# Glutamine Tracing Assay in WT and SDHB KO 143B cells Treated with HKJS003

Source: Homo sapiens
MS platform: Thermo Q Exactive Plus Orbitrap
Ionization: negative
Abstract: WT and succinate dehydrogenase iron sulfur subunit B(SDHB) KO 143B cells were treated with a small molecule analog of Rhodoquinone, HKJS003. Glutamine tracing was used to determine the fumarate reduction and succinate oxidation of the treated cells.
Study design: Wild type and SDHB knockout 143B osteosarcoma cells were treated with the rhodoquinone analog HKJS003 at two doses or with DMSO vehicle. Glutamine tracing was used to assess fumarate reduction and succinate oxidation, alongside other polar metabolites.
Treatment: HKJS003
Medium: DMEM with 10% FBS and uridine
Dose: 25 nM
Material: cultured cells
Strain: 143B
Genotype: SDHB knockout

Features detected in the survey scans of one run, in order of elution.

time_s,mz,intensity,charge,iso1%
139,325.168,4.7e4,-,-
140,542.347,2.7e5,1,29
141,289.088,1.6e5,1,17
141,307.113,2.7e5,1,20
142,188.035,1.2e5,-,-
143,242.176,3.6e5,1,13
143,528.295,4.9e4,-,-
144,94.003,6.8e4,-,-
144,204.089,6.0e4,-,-
144,178.061,6.0e4,-,-
144,191.093,5.5e4,-,-
144,160.062,5.4e4,-,-
144,127.014,5.4e4,-,-
144,211.073,5.3e4,-,-
144,158.072,5.2e4,-,-
144,199.073,5.2e4,-,-
144,132.019,5.0e4,-,-
144,110.043,4.9e4,-,-
144,188.057,4.7e4,-,-
145,214.073,6.8e4,-,-
145,552.298,6.5e4,1,45
145,146.054,6.2e4,-,-
145,156.056,6.2e4,-,-
145,174.067,6.1e4,-,-
145,174.078,5.9e4,-,-
145,191.057,5.7e4,-,-
145,142.040,5.6e4,-,-
145,159.030,5.6e4,-,-
145,196.062,5.6e4,-,-
145,203.057,4.7e4,-,-
146,341.281,5.9e4,-,-
147,107.049,6.7e4,-,-
147,255.222,5.2e4,-,-
147,514.285,5.1e4,1,28
148,207.012,3.8e5,1,11
148,255.114,2.4e5,1,15
148,145.086,6.9e4,-,-
148,325.168,4.8e4,-,-
150,182.045,1.4e5,-,-
151,213.963,2.3e5,-,-
151,289.120,8.9e4,-,-
151,262.579,8.7e4,-,-
151,85.065,6.5e4,-,-
151,149.060,5.6e4,-,-
151,155.070,5.3e4,-,-
151,273.128,5.2e4,-,-
151,199.097,4.9e4,-,-
151,215.093,4.8e4,-,-
151,97.028,4.7e4,-,-
153,203.105,1.5e5,-,-
153,107.037,7.6e4,-,-
153,128.071,5.7e4,-,-
154,180.033,9.1e4,-,-
154,94.992,6.0e4,-,-
154,513.155,6.0e4,1,21
155,175.062,3.5e5,-,-
155,173.082,2.4e5,-,-
155,173.046,2.1e5,-,-
155,146.035,2.1e5,-,-
155,187.062,2.0e5,-,-
155,161.046,2.0e5,-,-
155,160.051,1.9e5,-,-
155,119.024,1.9e5,-,-
155,202.073,1.9e5,-,-
155,213.089,1.9e5,-,-
155,210.078,1.9e5,-,-
155,184.062,1.7e5,-,-
155,216.089,1.6e5,-,-
155,214.073,1.5e5,-,-
155,225.089,1.4e5,-,-
155,150.030,1.4e5,-,-
155,228.089,1.2e5,-,-
155,120.019,1.2e5,-,-
155,117.019,1.2e5,-,-
155,156.056,1.1e5,-,-
155,164.082,1.0e5,-,-
155,159.030,1.0e5,-,-
155,174.078,1.0e5,-,-
155,147.030,9.9e4,-,-
155,191.093,9.8e4,-,-
155,199.062,9.6e4,-,-
155,243.100,9.1e4,-,-
155,142.040,9.1e4,-,-
155,237.089,9.0e4,-,-
155,239.105,9.0e4,-,-
155,89.013,8.9e4,-,-
155,158.035,8.6e4,-,-
155,204.088,8.5e4,-,-
155,188.057,8.4e4,-,-
155,169.051,8.3e4,-,-
155,155.035,8.2e4,-,-
155,176.046,8.2e4,-,-
155,241.084,8.1e4,-,-
155,179.057,7.8e4,-,-
155,223.073,7.5e4,-,-
155,230.104,7.3e4,-,-
155,211.073,7.3e4,-,-
155,203.057,6.9e4,-,-
155,170.046,6.7e4,-,-
155,226.073,6.7e4,-,-
155,229.084,6.7e4,-,-
155,205.073,6.5e4,-,-
155,176.057,6.4e4,-,-
155,162.030,6.3e4,-,-
155,172.070,6.2e4,-,-
155,172.991,5.6e4,-,-
155,196.010,5.4e4,-,-
155,185.046,5.4e4,-,-
155,106.036,5.3e4,-,-
155,251.105,5.3e4,-,-
155,252.100,5.2e4,-,-
155,115.029,5.2e4,-,-
155,217.073,5.1e4,-,-
155,144.045,5.0e4,-,-
155,180.077,4.9e4,-,-
155,240.089,4.9e4,-,-
155,224.094,4.9e4,-,-
155,187.097,4.8e4,-,-
155,226.109,4.7e4,-,-
157,124.050,3.5e5,-,-
157,189.077,2.7e5,-,-
157,93.008,2.4e5,-,-
157,108.019,2.4e5,-,-
157,116.024,1.6e5,-,-
157,190.073,1.4e5,-,-
157,158.046,1.3e5,-,-
157,212.094,1.3e5,-,-
157,200.094,1.2e5,-,-
157,196.062,1.1e5,-,-
157,135.030,1.0e5,-,-
157,162.078,9.1e4,-,-
157,158.071,8.5e4,-,-
157,178.061,8.2e4,-,-
157,200.057,8.2e4,-,-
157,140.045,7.6e4,-,-
157,199.073,7.3e4,-,-
157,76.987,7.1e4,-,-
157,100.998,6.7e4,-,-
157,160.062,6.6e4,-,-
157,176.082,6.2e4,-,-
157,153.030,6.2e4,-,-
157,151.061,6.2e4,-,-
157,255.100,5.7e4,-,-
157,188.093,5.7e4,-,-
157,135.019,5.7e4,-,-
157,242.105,5.3e4,-,-
157,126.019,5.1e4,-,-
157,99.044,4.8e4,-,-
157,143.035,4.6e4,-,-
158,243.899,5.8e4,-,-
160,193.069,4.9e4,-,-
161,134.006,6.5e4,-,-
164,151.039,5.3e4,-,-
166,91.039,6.3e4,-,-
167,371.060,1.9e5,1,25
169,131.070,7.3e4,-,-
169,219.175,5.7e4,-,-
169,244.062,5.0e4,-,-
170,164.046,2.3e5,-,-
170,117.928,7.4e4,-,-
170,243.100,6.7e4,-,-
170,169.051,6.3e4,-,-
170,224.094,5.3e4,-,-
170,148.062,5.2e4,-,-
170,147.030,5.0e4,-,-
170,203.057,4.6e4,-,-
172,241.073,9.4e4,2,18
172,96.044,5.5e4,-,-
173,159.102,4.7e4,-,-
176,76.003,1.9e5,-,-
176,76.987,8.2e4,-,-
176,188.986,6.8e4,-,-
177,136.051,3.1e5,-,-
177,220.065,1.2e5,-,-
177,179.057,5.7e4,-,-
177,104.024,4.8e4,-,-
177,151.062,4.7e4,-,-
179,136.040,5.1e4,-,-
182,255.246,4.9e4,-,-
183,209.045,8.6e4,-,-
186,172.040,9.4e4,-,-
186,107.037,7.1e4,-,-
186,160.062,5.0e4,-,-
188,188.092,2.0e5,-,-
188,117.019,5.9e4,-,-
188,184.961,4.8e4,-,-
189,178.050,3.5e5,-,-
189,142.050,7.3e4,-,-
189,97.065,4.8e4,-,-
191,192.060,1.2e5,-,-
192,236.096,1.3e5,1,16
192,169.086,4.6e4,-,-
195,241.083,1.8e5,-,-
195,191.057,1.4e5,-,-
195,144.045,6.3e4,-,-
195,192.049,5.0e4,-,-
196,158.081,6.2e4,-,-
198,176.020,2.1e5,2,31
198,133.065,5.8e4,-,-
198,304.079,5.1e4,-,-
